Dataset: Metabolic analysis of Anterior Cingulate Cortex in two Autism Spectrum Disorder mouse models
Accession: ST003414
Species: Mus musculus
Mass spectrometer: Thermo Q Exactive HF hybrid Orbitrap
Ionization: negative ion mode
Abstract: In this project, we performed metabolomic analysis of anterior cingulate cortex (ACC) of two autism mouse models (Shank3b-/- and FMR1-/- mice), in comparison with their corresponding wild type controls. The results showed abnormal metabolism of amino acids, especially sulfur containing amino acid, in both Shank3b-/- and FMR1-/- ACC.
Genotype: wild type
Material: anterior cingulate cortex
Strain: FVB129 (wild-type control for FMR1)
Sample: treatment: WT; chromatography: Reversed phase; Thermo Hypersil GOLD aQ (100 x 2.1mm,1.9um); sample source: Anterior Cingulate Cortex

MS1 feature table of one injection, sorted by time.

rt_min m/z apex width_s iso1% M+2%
14.61 328.3390 2.4e6 5 - -
14.61 362.2379 2.0e6 6 29 -
14.61 223.0287 1.4e6 6 - -
14.63 327.2330 1.7e9 5 24 3
14.63 649.4340 5.4e7 5 48 15
14.63 283.2435 1.8e7 5 22 -
14.63 655.4748 1.5e7 4 49 15
14.63 433.2578 9.9e6 5 24 -
14.63 663.4497 6.3e6 5 51 -
14.63 693.4415 5.5e6 5 41 -
14.63 409.2363 5.1e6 5 21 -
14.63 432.2620 4.5e6 5 - -
14.63 677.4566 3.8e6 4 61 -
14.63 427.1588 3.6e6 6 29 -
14.63 379.2155 2.5e6 28 - -
14.63 271.2284 1.8e6 14 - -
14.63 355.1950 1.6e6 5 - -
14.63 329.3107 1.6e6 4 - -
14.63 875.6467 1.6e6 4 70 -
14.63 707.4572 1.5e6 4 49 -
14.63 329.0259 1.3e6 4 - -
14.63 692.4442 1.2e6 3 - -
14.63 504.1953 1.2e6 5 - -
14.64 822.5670 2.7e6 4 - -
14.64 367.1978 2.3e6 37 29 -
14.66 631.4745 9.0e6 3 44 11
14.66 554.3470 8.3e6 5 30 -
14.66 653.4581 3.2e6 3 42 -
14.66 722.5143 1.7e6 15 59 -
14.66 563.4178 1.5e6 3 - -
14.67 241.2177 3.5e7 5 16 -
14.67 321.1929 2.9e7 43 18 -
14.67 483.2737 4.2e6 5 22 -
14.67 304.1347 2.9e6 4 - -
14.67 522.2844 1.9e6 5 - -
14.67 419.2279 1.5e6 17 - -
14.68 381.2322 2.1e7 5 20 -
14.68 409.2579 7.5e6 6 27 -
14.68 259.2432 5.2e6 5 20 -
14.68 669.4416 4.9e6 5 51 17
14.68 421.1182 3.6e6 7 32 -
14.68 305.0832 3.3e6 5 - -
14.68 798.5671 3.3e6 5 56 -
14.68 304.3267 3.0e6 5 - -
14.68 301.3994 2.9e6 5 - -
14.68 772.5305 2.2e6 15 61 -
14.68 683.4578 1.5e6 5 60 -
14.68 668.4441 1.3e6 4 - -
14.69 303.2328 3.7e9 5 22 2
14.69 625.4337 1.2e8 4 46 14
14.69 381.2140 1.1e8 45 23 6
14.69 607.4743 2.8e7 4 44 12
14.69 639.4497 1.1e7 5 49 15
14.69 629.4573 8.7e6 4 52 -
14.69 385.2364 6.3e6 5 25 -
14.69 408.2613 3.7e6 6 - -
14.69 100.9339 3.0e6 99 - -
14.69 437.2505 2.4e6 4 - -
14.69 851.6457 2.1e6 5 59 -
14.69 479.1951 1.6e6 5 - -
14.69 465.1252 1.6e6 7 33 30
14.69 523.2184 1.5e6 5 39 -
14.69 969.6338 1.4e6 3 38 -
14.69 968.6345 1.4e6 4 - -
14.69 723.4167 1.4e6 4 - -
14.69 156.3588 1.3e6 4 - -
14.69 967.6346 1.2e6 4 - -
14.69 285.2236 1.2e6 4 - -
14.71 452.2792 1.2e7 5 22 -
14.71 403.1591 8.6e6 4 32 -
14.71 305.0925 2.8e6 5 - -
14.71 301.6395 2.3e6 4 - -
14.71 304.8379 2.0e6 2 - -
14.71 436.2543 1.6e6 4 - -
14.71 929.6258 1.5e6 5 62 -
14.71 479.1414 1.4e6 5 - -
14.71 479.2117 1.3e6 8 28 -
14.71 480.1942 1.3e6 5 - -
14.72 485.2835 2.4e7 5 35 7
14.73 601.4338 1.5e7 3 40 13
14.73 670.3954 2.7e6 5 52 -
14.73 301.2183 1.7e6 7 - -
14.73 605.4563 1.7e6 3 - -
14.74 279.2332 5.7e8 4 20 2
14.74 615.4492 3.1e6 3 43 -
14.74 299.2594 2.8e6 4 - -
14.74 684.4108 2.5e6 5 - -
14.74 361.2366 2.0e6 3 - -
14.74 278.2493 1.6e6 9 - -
14.74 385.2577 1.2e6 4 - -
14.76 425.2588 1.1e7 5 20 -
14.76 597.3057 7.7e6 5 29 7
14.76 305.2492 5.6e6 4 22 -
14.76 388.2536 3.1e6 5 23 -
14.76 774.5682 2.4e6 4 41 -
14.77 866.5939 2.6e6 21 52 -
14.79 554.3470 8.9e7 6 29 6
14.79 480.3110 6.9e6 6 26 4
14.79 409.2363 5.3e6 6 23 3
14.79 469.2851 4.8e6 6 25 -
